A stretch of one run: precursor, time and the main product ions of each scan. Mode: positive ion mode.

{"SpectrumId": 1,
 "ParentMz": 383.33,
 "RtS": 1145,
 "mz": [123.1088,137.0292,157.1252,209.0920,251.1212,253.1097,295.2058,309.2796,323.1514,325.2237,327.0879,337.2633,347.2030,365.2752],
 "I": [10,9,7,6,6,19,20,7,25,10,10,12,14,100]}

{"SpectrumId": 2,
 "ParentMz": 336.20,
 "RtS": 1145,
 "mz": [97.0646,115.0747,124.0845,130.0641,138.0919,164.1063,195.2523,204.1380,212.0918,218.1540,274.1722,318.2063,318.2449,319.3003],
 "I": [48,36,32,34,43,72,28,58,32,37,31,100,79,42]}

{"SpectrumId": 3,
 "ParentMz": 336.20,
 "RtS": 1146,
 "mz": [110.9288,123.1424,125.0846,164.2151,218.1636,222.1568,258.0858,276.0309,278.3042,289.9940,292.2262,308.2940,318.2324,319.3054],
 "I": [7,12,7,8,6,6,6,21,12,7,9,7,100,48]}

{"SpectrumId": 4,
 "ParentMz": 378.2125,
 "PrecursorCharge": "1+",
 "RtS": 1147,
 "mz": [97.1208,99.0585,100.9861,111.0650,113.0799,115.1150,121.0993,141.0482,157.1363,195.1588,248.1794,359.6737,360.3659,361.2314],
 "I": [25,69,28,20,39,37,15,36,30,13,23,17,100,52]}

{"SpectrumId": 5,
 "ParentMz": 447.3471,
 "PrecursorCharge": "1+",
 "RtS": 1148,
 "mz": [85.1222,99.1117,100.1010,141.1065,149.0183,169.1224,289.1659,290.2153,307.2272,308.1997,318.2109,413.1530,430.3569,431.2559],
 "I": [31,25,10,100,8,7,65,100,16,32,7,13,18,32]}

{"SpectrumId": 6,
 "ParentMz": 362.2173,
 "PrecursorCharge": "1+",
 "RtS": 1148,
 "mz": [97.0050,99.0864,111.0668,113.0640,115.1473,123.0901,157.0715,181.2351,215.1079,302.3321,327.1768,334.3133,344.2551,345.1515],
 "I": [13,17,6,14,9,10,12,7,7,11,7,6,47,100]}

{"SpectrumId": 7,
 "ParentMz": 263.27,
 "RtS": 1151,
 "mz": [132.1384],
 "I": [100]}

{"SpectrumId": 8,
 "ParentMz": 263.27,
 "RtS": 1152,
 "mz": [132.1062,245.1236],
 "I": [100,15]}

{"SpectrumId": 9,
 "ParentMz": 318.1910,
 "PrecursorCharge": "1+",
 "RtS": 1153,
 "mz": [97.0860,99.0908,101.0568,113.0339,115.1541,127.0303,155.1239,157.0873,169.1623,183.1434,243.1274,283.2033,300.0651,301.1423],
 "I": [15,21,9,8,7,6,6,32,7,5,8,12,20,100]}

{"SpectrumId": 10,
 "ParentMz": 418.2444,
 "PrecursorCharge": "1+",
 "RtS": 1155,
 "mz": [127.1563,149.1133,275.0747,293.2405,331.2734,359.1941,361.3150,363.1932,373.1908,375.3640,377.2768,383.2761,401.2675,402.2224],
 "I": [37,12,62,22,11,26,7,22,11,7,8,15,100,24]}

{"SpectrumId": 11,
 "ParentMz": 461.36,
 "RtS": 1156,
 "mz": [85.0878,99.1014,141.0924,149.0425,155.1107,255.0856,289.1617,303.1850,307.1630,321.2429,401.1927,403.3647,443.3607,444.2736],
 "I": [36,45,84,12,64,13,100,83,46,30,20,14,69,36]}

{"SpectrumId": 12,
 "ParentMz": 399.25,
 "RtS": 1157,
 "mz": [199.0708,299.1548,381.3292],
 "I": [14,100,8]}

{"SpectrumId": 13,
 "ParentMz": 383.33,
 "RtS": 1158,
 "mz": [123.0825,137.1255,157.1809,239.1756,251.1507,253.0607,267.2685,295.1921,309.2319,323.1880,327.2205,337.3222,347.3031,365.2976],
 "I": [10,7,6,11,8,21,8,16,8,24,8,12,13,100]}

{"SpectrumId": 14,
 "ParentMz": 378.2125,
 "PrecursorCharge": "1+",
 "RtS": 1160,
 "mz": [97.1066,99.0375,101.1129,111.0190,113.1389,115.0838,123.1218,141.1031,157.1058,248.1918,343.2700,360.1886,361.0974,378.2159],
 "I": [13,23,13,16,15,15,13,11,16,13,10,47,40,100]}

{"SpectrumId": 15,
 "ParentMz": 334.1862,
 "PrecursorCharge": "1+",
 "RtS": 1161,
 "mz": [97.0902,101.1351,109.1110,113.1432,115.0876,149.1604,157.1277,169.2181,171.2185,215.1833,274.2514,299.2607,316.1978,317.1788],
 "I": [24,25,18,22,20,19,20,17,24,16,18,15,73,100]}

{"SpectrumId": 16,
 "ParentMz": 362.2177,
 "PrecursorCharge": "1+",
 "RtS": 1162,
 "mz": [95.0364,111.1494,113.1014,157.1103,181.1568,232.2635,243.2413,260.2803,302.2984,303.3129,326.1198,327.1685,344.3972,345.2374],
 "I": [6,6,12,19,8,8,9,7,7,5,8,15,47,100]}

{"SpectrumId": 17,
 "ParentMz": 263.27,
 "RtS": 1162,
 "mz": [132.1385],
 "I": [100]}

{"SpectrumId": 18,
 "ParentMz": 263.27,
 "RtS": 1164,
 "mz": [132.0965,245.1652],
 "I": [100,16]}

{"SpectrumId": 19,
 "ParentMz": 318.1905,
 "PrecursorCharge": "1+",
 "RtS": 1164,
 "mz": [97.1083,99.0787,101.0598,113.1455,115.0615,127.0990,141.0645,157.1001,169.1534,243.1742,283.1924,300.2561,301.1748],
 "I": [14,19,4,8,7,7,5,34,10,7,8,16,100]}

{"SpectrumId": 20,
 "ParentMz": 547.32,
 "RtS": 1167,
 "mz": [305.0888,323.1901,361.1920,379.2210,417.2083,435.2503,459.1856,487.3602,489.3361,503.4151,512.3688,528.5066,529.4719,530.3705],
 "I": [100,17,11,11,27,70,8,19,15,10,11,10,93,56]}

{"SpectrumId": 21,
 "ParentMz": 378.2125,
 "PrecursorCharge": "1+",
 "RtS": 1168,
 "mz": [97.0703,99.0508,111.1391,113.0322,115.1305,141.1331,157.1613,248.1599,290.2669,318.2629,343.2664,359.6700,360.3665,361.1794],
 "I": [70,57,42,29,45,36,51,45,24,36,27,30,95,100]}

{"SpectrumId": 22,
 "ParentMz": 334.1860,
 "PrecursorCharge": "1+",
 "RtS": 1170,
 "mz": [97.1167,99.1369,101.1311,111.1451,113.1235,115.0760,157.1417,169.0896,171.1335,215.2072,292.3580,299.2974,316.2619,317.1987],
 "I": [20,17,29,12,23,20,19,17,16,31,13,14,78,100]}

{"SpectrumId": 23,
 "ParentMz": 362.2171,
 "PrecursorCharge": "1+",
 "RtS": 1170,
 "mz": [97.0993,98.9553,101.0318,111.1058,113.0765,115.1304,132.0573,157.1435,215.2104,302.2914,326.2688,327.2744,344.2470,345.1732],
 "I": [11,16,9,10,17,10,7,9,6,12,7,15,33,100]}

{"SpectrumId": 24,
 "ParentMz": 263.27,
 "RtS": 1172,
 "mz": [132.1179,245.1615],
 "I": [100,15]}

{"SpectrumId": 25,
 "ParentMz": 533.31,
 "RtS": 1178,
 "mz": [347.1570,403.2727,445.3119,457.3974,459.3293,471.4587,473.3136,475.3016,487.4629,497.3931,501.3683,515.3650,516.3626,524.9315],
 "I": [11,18,18,9,11,11,28,26,7,15,8,100,37,56]}

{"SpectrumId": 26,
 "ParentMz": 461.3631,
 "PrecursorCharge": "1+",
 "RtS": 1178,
 "mz": [106.8516,123.0410,123.0796,149.0234,161.1891,164.8288,206.0197,255.1215,278.7898,307.3148,331.3985,461.3633],
 "I": [4,6,7,100,5,4,4,14,6,5,4,27]}

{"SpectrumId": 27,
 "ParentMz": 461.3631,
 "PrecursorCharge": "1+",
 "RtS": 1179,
 "mz": [85.0913,99.0892,141.0973,149.0158,155.0827,289.1645,303.1138,307.0941,321.1703,401.2190,403.3008,425.3919,443.3227,444.2888],
 "I": [42,51,91,13,55,93,100,41,34,23,10,12,92,27]}

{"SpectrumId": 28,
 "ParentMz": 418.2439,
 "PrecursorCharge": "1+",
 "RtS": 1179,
 "mz": [127.1582,149.1103,261.2167,275.1614,289.1506,293.2593,331.3359,359.2431,361.0797,363.1476,375.1583,383.3645,401.2725,402.2320],
 "I": [41,12,8,50,10,20,13,19,19,19,8,15,100,27]}

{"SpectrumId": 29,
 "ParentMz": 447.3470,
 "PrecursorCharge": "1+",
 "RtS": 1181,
 "mz": [85.0919,99.1114,100.1388,141.0739,142.1348,149.1055,289.1875,290.1424,307.1973,308.3212,318.2500,413.3074,430.2446,431.2689],
 "I": [35,28,10,99,45,6,56,100,22,30,10,12,17,33]}

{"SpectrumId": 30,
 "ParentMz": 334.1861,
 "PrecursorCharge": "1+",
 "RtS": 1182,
 "mz": [97.1204,113.0543,115.0999,123.0959,149.0748,157.0834,167.1909,169.1185,171.0574,215.1837,274.1921,299.1732,316.2483,317.1682],
 "I": [36,21,15,14,15,23,19,21,14,27,16,16,91,100]}

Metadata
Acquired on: LTQ Velos ETD
This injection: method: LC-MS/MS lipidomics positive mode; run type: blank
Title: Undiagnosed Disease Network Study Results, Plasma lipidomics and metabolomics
